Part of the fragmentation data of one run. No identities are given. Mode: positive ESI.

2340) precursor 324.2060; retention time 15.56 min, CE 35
212.1064:28;
225.9904:22;
268.1298:999;
279.0875:17

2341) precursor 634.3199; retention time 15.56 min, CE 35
243.1921:97;
260.1037:56;
261.2813:317;
262.2475:53;
278.0889:303;
330.1707:47;
357.3071:82;
358.2599:76;
406.2696:264;
407.3866:198;
450.4622:59;
467.4056:210;
468.5210:340;
469.4105:191;
485.4468:462;
486.4172:999;
489.2376:70;
503.5439:53;
519.5200:272;
520.3028:481;
530.2470:56;
545.1561:65;
586.3219:108;
598.9849:180;
600.3222:374;
605.1154:46;
617.4011:664;
618.2353:163

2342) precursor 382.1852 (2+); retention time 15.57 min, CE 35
147.9451:30;
201.0841:232;
202.1296:18;
229.0732:282;
230.1149:20;
278.0988:36;
294.7839:38;
311.9971:29;
326.1396:39;
340.0000:88;
358.5922:28;
364.4065:67;
365.2069:37;
373.3426:999;
374.2903:37;
389.3464:37;
406.2573:134;
468.3603:41;
485.5045:27;
535.3456:764;
536.4654:187;
596.4161:71;
597.4659:22;
598.3694:20;
599.3762:24;
616.4104:266;
617.4519:55;
658.4341:26

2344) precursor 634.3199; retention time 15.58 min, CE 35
246.0148:32;
260.2428:69;
276.9511:35;
278.1525:173;
329.3596:30;
339.1664:98;
357.1653:184;
370.2563:35;
388.3637:31;
389.3839:82;
406.2319:612;
433.9727:98;
450.3619:83;
467.2411:278;
468.3920:438;
485.3469:999;
487.8998:26;
489.6766:29;
501.9327:32;
519.4931:578;
529.3290:47;
541.6199:128;
576.9161:30;
586.1285:73;
596.8242:47;
599.4188:115;
616.3510:251;
617.4778:238

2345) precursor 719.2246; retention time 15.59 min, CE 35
259.0779:40;
276.1837:78;
328.2999:69;
346.2487:148;
358.2287:15;
364.1223:18;
439.1808:20;
443.1983:125;
444.2109:92;
446.2445:26;
457.2507:37;
474.2052:544;
488.4550:16;
490.5469:24;
537.3026:17;
567.6749:56;
568.6916:26;
572.0776:85;
575.6367:15;
586.2401:83;
603.2446:125;
604.2891:51;
621.3639:999;
683.6776:18;
684.4124:142;
700.5920:61;
701.2789:169;
702.2369:56

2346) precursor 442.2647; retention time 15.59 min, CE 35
212.9756:31;
214.0635:14;
230.1087:999;
231.1659:336;
397.1739:10;
425.0713:11;
429.6555:10;
433.5172:16

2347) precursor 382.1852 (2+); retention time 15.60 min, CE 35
148.0668:51;
201.1483:195;
229.0839:254;
230.0275:20;
278.1866:40;
279.2062:20;
294.4429:18;
312.0846:31;
326.2124:32;
340.0695:140;
358.5438:22;
364.1481:46;
364.9752:72;
373.3833:999;
374.4267:32;
389.1956:38;
406.2607:146;
407.2641:49;
468.2542:30;
485.3799:21;
517.3743:19;
535.3508:587;
536.4253:171;
596.4137:75;
598.6020:17;
599.3892:32;
616.3260:238;
617.4005:77

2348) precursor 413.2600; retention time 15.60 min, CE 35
171.0012:21;
182.9236:14;
188.9863:143;
244.2403:65;
283.2667:58;
297.9348:49;
301.2057:999;
376.1085:62;
377.3698:62;
380.7662:252;
395.1813:601;
404.2734:209

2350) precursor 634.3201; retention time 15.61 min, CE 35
222.1321:104;
260.1180:93;
261.0012:146;
278.1485:97;
311.9496:34;
353.3993:40;
357.2278:65;
369.7224:105;
389.1219:23;
398.2666:24;
406.3316:618;
442.5128:39;
450.5268:28;
462.7200:38;
467.3870:46;
468.4129:44;
485.4435:999;
519.4222:405;
529.5613:35;
537.3382:69;
540.5027:30;
545.4449:35;
555.6329:50;
572.1518:38;
598.0596:29;
599.2598:202;
616.3743:158;
617.3702:221

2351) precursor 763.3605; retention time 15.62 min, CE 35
271.1522:40;
294.1067:70;
311.1678:198;
358.2989:269;
389.2308:296;
467.1487:40;
468.4896:176;
485.4229:999;
486.2191:148;
505.1700:63;
519.1654:194;
523.3431:66;
535.2194:328;
536.5429:80;
578.4705:148;
594.3875:63;
596.4595:157;
598.5815:150;
599.4210:141;
614.8176:78;
616.4401:669;
642.8469:49;
648.5598:597;
665.3669:308;
720.0242:52;
730.6924:154;
745.4250:428;
746.4628:210

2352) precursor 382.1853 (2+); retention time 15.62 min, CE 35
147.9921:55;
201.1432:202;
202.1076:20;
229.0280:236;
278.0457:29;
279.0901:28;
294.7892:26;
312.1226:34;
326.1497:34;
340.0463:141;
358.4395:42;
359.5269:21;
364.1820:46;
364.9913:73;
373.3959:999;
374.4851:19;
389.3611:35;
406.2904:109;
407.3780:49;
468.0910:25;
485.3928:24;
535.3481:693;
536.4185:136;
596.4230:80;
597.4676:20;
599.5895:29;
616.3454:214;
617.4361:49

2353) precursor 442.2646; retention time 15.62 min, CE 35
213.0667:53;
230.0764:999;
231.1490:450;
235.0824:14;
310.0367:15;
311.1485:10;
395.1192:18;
397.4316:19;
410.6622:21;
419.6593:12;
420.3272:14;
421.8123:13;
425.3169:18;
428.0469:23;
431.7763:26;
433.7603:50;
434.8916:11

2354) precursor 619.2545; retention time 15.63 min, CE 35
242.1729:60;
244.2006:105;
244.9551:124;
262.0829:163;
353.0311:26;
358.1024:384;
375.1548:204;
427.2033:31;
439.0251:20;
450.5111:33;
454.2075:22;
459.3916:27;
468.7042:204;
472.1207:87;
473.3130:94;
486.1857:999;
486.9818:34;
490.0518:40;
521.0337:47;
538.3626:72;
564.5054:47;
566.3511:43;
574.2940:45;
583.2049:58;
584.3066:21;
595.7106:55;
601.1776:375;
602.1636:167

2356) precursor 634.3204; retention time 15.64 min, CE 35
194.9770:23;
213.1544:85;
242.1789:34;
260.1680:133;
261.1090:125;
278.2020:308;
356.3286:44;
357.2377:266;
370.3975:35;
406.3023:299;
442.0154:41;
449.2704:45;
450.2851:37;
466.5120:22;
467.3646:310;
468.3990:276;
485.2972:999;
485.9450:25;
511.4681:55;
519.4383:568;
529.2193:45;
589.5308:61;
590.7667:30;
598.1219:37;
599.5312:81;
616.5482:116;
617.5154:258;
626.0236:34

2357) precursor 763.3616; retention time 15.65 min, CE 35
339.2834:33;
357.2437:74;
371.1724:57;
388.1660:83;
389.2266:215;
406.8730:159;
467.2724:70;
468.3947:96;
485.4634:525;
486.5352:41;
517.1514:42;
518.6942:32;
519.5067:183;
529.3889:59;
535.4236:300;
536.3138:32;
578.4866:56;
596.5053:236;
598.6212:183;
599.3632:357;
614.4549:301;
616.4700:438;
648.4653:344;
665.3115:384;
709.5126:32;
727.5972:34;
745.3858:999;
746.3785:219

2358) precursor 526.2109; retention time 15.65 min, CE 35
169.0145:23;
265.0437:20;
267.1519:69;
282.2235:999;
286.1283:20;
347.2297:49;
352.2378:56;
365.2233:119;
377.1776:11;
380.2072:203;
391.9884:21;
394.2521:172;
397.2753:29;
398.2084:92;
411.3766:752;
436.4828:57;
467.3267:160;
476.5680:66;
479.9752:11;
481.3123:54;
489.9156:12;
492.2501:13;
509.2169:674;
510.0417:16

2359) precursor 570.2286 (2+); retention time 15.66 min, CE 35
403.6172:15;
446.8434:14;
452.3373:30;
455.4648:30;
486.7469:18;
489.0970:27;
495.8925:16;
504.8348:19;
512.6042:143;
513.4609:30;
521.4598:999;
522.4667:109;
552.3305:25;
553.2703:37;
561.3013:74;
561.9600:43

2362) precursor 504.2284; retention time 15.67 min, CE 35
147.0888:184;
216.8404:24;
226.0274:11;
242.0792:19;
243.0523:19;
245.0822:431;
260.1963:812;
329.8383:77;
339.1855:10;
340.2311:37;
358.1506:999;
468.1019:44;
468.9279:29;
469.5620:32;
486.2012:430;
487.0280:25

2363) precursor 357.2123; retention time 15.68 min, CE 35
125.9631:12;
129.9781:71;
147.0276:223;
183.1009:138;
211.0060:423;
244.2068:999;
339.2220:12;
340.2368:94;
347.6721:27

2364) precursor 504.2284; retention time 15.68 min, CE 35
146.9431:151;
147.8841:26;
217.1160:17;
226.1418:15;
242.1476:16;
243.1005:45;
245.0523:282;
246.0146:82;
260.1487:718;
261.2526:244;
313.1431:20;
329.1093:13;
330.0351:45;
330.9574:19;
340.1444:20;
358.0944:999;
359.2125:431;
371.2776:17;
408.9067:17;
467.0992:11;
468.3007:34;
469.3232:97;
470.4312:27;
482.7107:12;
486.2235:323;
487.2094:265;
488.2878:25

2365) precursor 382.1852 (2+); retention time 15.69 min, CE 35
147.9257:65;
201.1480:270;
229.0401:277;
278.1166:47;
294.4406:58;
312.0256:68;
326.2176:55;
340.0065:109;
348.9900:39;
358.1715:35;
359.7746:20;
361.1411:25;
364.0449:61;
364.7940:95;
373.2724:847;
385.9561:18;
389.4034:16;
406.3823:154;
468.2956:21;
507.5987:19;
535.3820:999;
536.2381:42;
596.4004:59;
598.9527:35;
599.6452:28;
614.5768:18;
616.3975:244;
617.3282:37

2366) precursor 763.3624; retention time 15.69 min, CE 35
242.2570:56;
260.1339:67;
278.2066:57;
358.2882:70;
371.3997:50;
389.2936:149;
406.9745:126;
467.1781:70;
468.2622:140;
485.4269:306;
519.3099:217;
535.3857:293;
536.1087:71;
540.3637:45;
581.4819:112;
596.3381:188;
598.4658:170;
599.4717:589;
614.4839:352;
616.3649:336;
634.2316:46;
648.5027:608;
665.2898:283;
681.9547:45;
714.6558:53;
728.4310:146;
745.4094:999;
746.4876:230

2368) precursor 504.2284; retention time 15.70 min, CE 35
147.0430:149;
217.1529:14;
242.0990:16;
243.0727:40;
245.0933:313;
260.1596:636;
313.1610:20;
329.8870:64;
340.2687:25;
358.0721:999;
389.2502:13;
468.2158:43;
469.3532:60;
486.1802:371;
487.2646:67

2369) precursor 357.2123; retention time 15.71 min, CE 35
130.0527:52;
147.0930:206;
183.1273:98;
211.0747:329;
244.0882:999;
258.8406:16;
312.2928:12;
339.0929:21;
340.2670:72

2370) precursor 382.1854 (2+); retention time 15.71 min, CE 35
147.9177:54;
201.0768:257;
229.0421:338;
278.1820:52;
294.7816:31;
311.9900:63;
326.0433:38;
340.0031:127;
348.6978:29;
358.6033:22;
359.2321:24;
364.3815:128;
373.2449:976;
374.6136:29;
389.3105:50;
406.2818:213;
407.2902:21;
468.4072:41;
489.6100:41;
517.3918:30;
519.4956:21;
535.3201:999;
536.3155:33;
596.3415:87;
599.4572:31;
616.3232:344;
617.4238:22;
658.2993:24

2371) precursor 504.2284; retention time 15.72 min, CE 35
146.9503:110;
148.0093:120;
180.7966:17;
188.0606:29;
200.0658:21;
227.0439:14;
242.2346:22;
243.1223:42;
244.2523:39;
245.0503:240;
246.0693:158;
260.2333:520;
261.2288:456;
313.2331:80;
330.1957:187;
357.1564:16;
358.0586:509;
359.2024:999;
372.0447:41;
408.6826:105;
432.0991:34;
460.4264:22;
469.3179:118;
470.3748:53;
477.0081:28;
486.4551:148;
487.2823:420;
488.3881:25

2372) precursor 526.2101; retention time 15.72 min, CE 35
169.0031:32;
196.7895:11;
265.0073:57;
267.1679:59;
282.2067:999;
286.2674:56;
347.2277:50;
352.2376:42;
365.2006:97;
379.1732:27;
380.1660:119;
393.3797:30;
394.3242:96;
395.1611:11;
398.2427:91;
399.3311:11;
411.3602:841;
422.7308:25;
435.4702:18;
436.2289:55;
467.3268:92;
476.4274:11;
477.0684:23;
480.3210:21;
481.3488:49;
491.2366:15;
508.1144:102;
509.3466:516

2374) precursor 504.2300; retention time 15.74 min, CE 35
146.9649:152;
217.0314:10;
225.0967:13;
225.9479:10;
242.0561:14;
243.1706:48;
244.9672:321;
260.2126:754;
313.1283:33;
329.8776:79;
339.9954:32;
358.0695:999;
468.2681:53;
469.3193:68;
486.1999:383;
487.2697:62

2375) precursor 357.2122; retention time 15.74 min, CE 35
129.9249:75;
147.0578:212;
183.1419:123;
210.9959:417;
244.1264:999;
258.9500:21;
340.3692:72

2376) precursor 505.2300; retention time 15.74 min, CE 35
147.0167:176;
147.8969:20;
217.1267:21;
226.2101:12;
242.1242:23;
243.1893:51;
245.0453:278;
246.0696:81;
260.1906:674;
261.1771:193;
329.8666:69;
330.8639:24;
340.4032:19;
358.1061:999;
359.0656:444;
359.7152:13;
372.2254:14;
376.1203:12;
468.1503:59;
469.2295:104;
470.3388:43;
486.2197:337;
487.1924:200;
488.3629:43

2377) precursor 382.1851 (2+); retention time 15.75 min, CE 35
147.9815:60;
201.1320:243;
229.0722:320;
278.1550:51;
279.2004:24;
294.7792:43;
312.4315:45;
326.1761:42;
340.0074:158;
348.7614:38;
358.3917:20;
364.2146:99;
365.0086:64;
373.2102:816;
374.0600:22;
389.0536:53;
406.3031:153;
468.4194:36;
485.3637:28;
489.3967:18;
517.3600:36;
535.3267:999;
536.3455:31;
578.4536:24;
596.4081:85;
598.3798:17;
599.5142:43;
616.3163:363

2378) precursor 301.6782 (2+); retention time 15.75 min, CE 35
132.0094:31;
228.1962:19;
255.8691:17;
260.9788:25;
269.6320:38;
270.2666:35;
278.6502:107;
283.5212:35;
284.2019:125;
292.9482:999;
293.7450:11;
342.0384:20;
375.2267:55;
453.0866:16;
454.2939:13;
471.2812:447;
585.4655:25

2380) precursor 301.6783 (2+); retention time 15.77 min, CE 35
132.0345:30;
228.0715:17;
236.2750:11;
255.8267:10;
261.1867:19;
269.9316:53;
275.1590:18;
278.5931:119;
284.0349:97;
292.9314:999;
342.2741:14;
375.2099:58;
454.3338:10;
471.2946:386;
585.4348:16

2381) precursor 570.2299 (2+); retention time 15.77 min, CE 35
389.4014:11;
412.4083:14;
452.2960:12;
455.2493:13;
486.8080:28;
487.7416:15;
495.8543:43;
512.4819:115;
521.4396:999;
522.4586:20;
552.2716:19;
553.2527:26;
561.3210:73;
561.9465:37;
766.5485:13;
772.4393:11;
903.4479:23;
904.3603:12

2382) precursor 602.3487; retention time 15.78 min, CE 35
226.0613:140;
244.1266:442;
325.2712:229;
326.1735:117;
339.3854:131;
342.4235:164;
343.2928:293;
357.2349:146;
358.2883:117;
375.2877:321;
411.3672:184;
426.3589:135;
435.2665:121;
436.2552:389;
443.3992:142;
453.2641:437;
454.2560:513;
455.3195:132;
456.3790:149;
471.2599:700;
472.3040:146;
474.2474:272;
489.3971:274;
556.4551:158;
567.4402:209;
584.3795:537;
585.4520:999;
586.5157:157

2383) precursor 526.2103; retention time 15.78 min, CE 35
169.0964:40;
179.9463:21;
203.1637:24;
265.0451:20;
282.2500:989;
283.2799:32;
284.2801:21;
285.9519:24;
347.2050:103;
352.3716:39;
365.1313:114;
376.3948:21;
379.0085:19;
380.1482:92;
394.3419:47;
398.0726:94;
411.3167:999;
414.4803:39;
428.4316:42;
447.0198:41;
473.7045:50;
481.3216:25;
490.3857:34;
499.9567:44;
508.5130:127;
509.4182:556;
510.2645:43;
514.2811:40

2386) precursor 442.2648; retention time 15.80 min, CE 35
213.0962:39;
230.0650:999

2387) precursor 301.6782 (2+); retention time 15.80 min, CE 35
132.0782:41;
228.1614:23;
255.8222:11;
261.2093:16;
270.0729:49;
278.5696:88;
283.6348:37;
284.2385:96;
292.9382:999;
293.7856:17;
342.1646:15;
375.2206:61;
453.4317:22;
471.2850:441;
472.4987:17;
585.4131:11

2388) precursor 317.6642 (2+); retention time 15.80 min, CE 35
150.1038:45;
200.5661:64;
201.1957:252;
228.5089:53;
229.1338:453;
260.0151:13;
261.8288:35;
267.2762:15;
270.7352:40;
286.0217:28;
294.7798:144;
299.6131:32;
300.3181:17;
308.8784:368;
309.9694:11;
357.3719:18;
360.0944:14;
389.1483:23;
406.3887:999;
407.2264:14;
467.2680:27;
485.4123:69

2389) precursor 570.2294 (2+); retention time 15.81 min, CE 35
403.6754:15;
429.3205:11;
442.9747:22;
446.9836:54;
451.4973:14;
452.3998:11;
455.4374:22;
456.3068:14;
487.1118:24;
492.2685:18;
495.7770:13;
504.9213:12;
512.5371:168;
521.4591:999;
548.0182:11;
552.2079:15;
553.3559:24;
561.3669:89;
562.0391:49;
766.3486:13;
903.4399:16

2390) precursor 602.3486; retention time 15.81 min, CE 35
226.0646:163;
244.1086:392;
261.2484:108;
325.2473:181;
326.1020:112;
343.2941:284;
357.2383:155;
358.1397:166;
375.1800:376;
411.3044:112;
426.3353:125;
435.4890:160;
436.4164:173;
443.3052:164;
453.2484:439;
454.3654:599;
455.3222:197;
456.3476:190;
457.2477:141;
471.2242:506;
472.3844:121;
474.2166:221;
489.3193:270;
556.4568:139;
567.4451:185;
584.3830:620;
585.3753:999;
586.4385:192

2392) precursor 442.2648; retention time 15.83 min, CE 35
213.1306:58;
230.1799:999

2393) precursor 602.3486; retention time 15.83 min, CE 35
226.1672:311;
242.9831:113;
244.0231:579;
325.3730:190;
326.2457:115;
339.2470:133;
341.3828:121;
343.2386:358;
357.3348:191;
358.2780:120;
375.2086:371;
408.4537:152;
426.3957:172;
435.3663:213;
436.3240:352;
439.1334:178;
443.3142:230;
453.2989:585;
454.3897:482;
456.3029:148;
471.3673:755;
474.3325:259;
489.4295:437;
556.4116:173;
566.4894:131;
567.5055:296;
584.4201:779;
585.5187:999

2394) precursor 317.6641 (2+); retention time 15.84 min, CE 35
149.9323:25;
201.1385:226;
228.9928:414;
261.7078:11;
270.8260:21;
293.8936:17;
294.7310:140;
300.1122:35;
308.8822:267;
309.9770:10;
389.2521:31;
406.2470:999;
485.4104:134

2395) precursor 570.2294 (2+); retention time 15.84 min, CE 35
321.7496:15;
368.1916:25;
386.8619:23;
403.3962:54;
404.0354:22;
442.3002:13;
447.4066:52;
455.2672:32;
455.8854:16;
469.4141:19;
486.8721:49;
491.8661:20;
495.9187:25;
512.4567:234;
513.1606:58;
521.3519:999;
521.9802:450;
523.6896:37;
525.9046:14;
552.2302:52;
553.3995:21;
561.4844:161;
638.8164:17;
653.4482:19;
668.5462:13;
772.6479:36;
773.7252:14;
857.5604:21

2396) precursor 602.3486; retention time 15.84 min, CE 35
226.1523:153;
243.2641:108;
244.0568:350;
310.1642:96;
325.3085:143;
342.2200:110;
343.2455:177;
357.1681:139;
358.3146:162;
375.1784:319;
411.2525:144;
426.3353:112;
435.2982:129;
436.2858:344;
437.3311:95;
443.2368:134;
453.2897:506;
454.2871:417;
455.2899:118;
456.3654:125;
471.3340:528;
474.2794:236;
489.3172:267;
490.3268:113;
567.3912:228;
584.4287:632;
585.3589:999;
586.4681:206

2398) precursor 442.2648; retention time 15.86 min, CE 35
213.1650:45;
230.0921:999

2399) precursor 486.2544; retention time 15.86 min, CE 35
183.0870:27;
195.1033:17;
211.1042:130;
213.1856:25;
223.0899:15;
226.1375:51;
241.1530:183;
258.1305:843;
259.0875:548;
276.1913:476;
286.2120:13;
321.1870:62;
339.1783:152;
349.3470:16;
356.2516:12;
357.3413:27;
371.3063:30;
373.2329:999;
383.2215:23;
451.1634:31;
468.3128:256;
469.3995:51

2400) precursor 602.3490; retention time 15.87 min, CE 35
226.0045:269;
243.0852:147;
244.1361:639;
297.1802:115;
325.3445:278;
326.2003:115;
339.1638:102;
342.2192:156;
343.1319:429;
357.1688:302;
358.2011:193;
375.2364:295;
411.1504:111;
426.3453:229;
435.5332:185;
436.2738:346;
443.4202:162;
453.2892:909;
454.3602:588;
456.2649:154;
457.1998:127;
471.3654:665;
474.3165:243;
489.3893:449;
566.4351:124;
567.5054:319;
584.4655:999;
585.4442:912

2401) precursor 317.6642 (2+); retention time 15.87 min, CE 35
150.0325:30;
201.0377:229;
229.0618:509;
261.5139:15;
270.8926:28;
278.2885:10;
281.0418:13;
285.8402:14;
293.7961:15;
294.6791:127;
300.2956:15;
308.9311:281;
357.2998:12;
389.2238:30;
406.2698:999;
467.3820:19;
485.4568:97;
529.3721:13

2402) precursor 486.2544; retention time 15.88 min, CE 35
182.8936:39;
195.0612:39;
209.2042:36;
211.0002:150;
212.0031:50;
226.1509:49;
227.0140:51;
241.0903:169;
242.2245:84;
258.1428:923;
259.1123:999;
260.1461:294;
276.1131:411;
277.2226:169;
321.1953:41;
339.2444:95;
340.2344:86;
355.6931:52;
357.2828:47;
373.2081:807;
374.2219:762;
441.2504:72;
442.9624:51;
451.1443:35;
468.3968:101;
469.3324:230;
470.2978:48;
478.4878:59

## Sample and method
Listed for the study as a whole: food metagenome, blank sample
MS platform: LTQ-FT (Thermo Fisher Scientific)
This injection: food: Cheeses (processed); organism: food metagenome
Title: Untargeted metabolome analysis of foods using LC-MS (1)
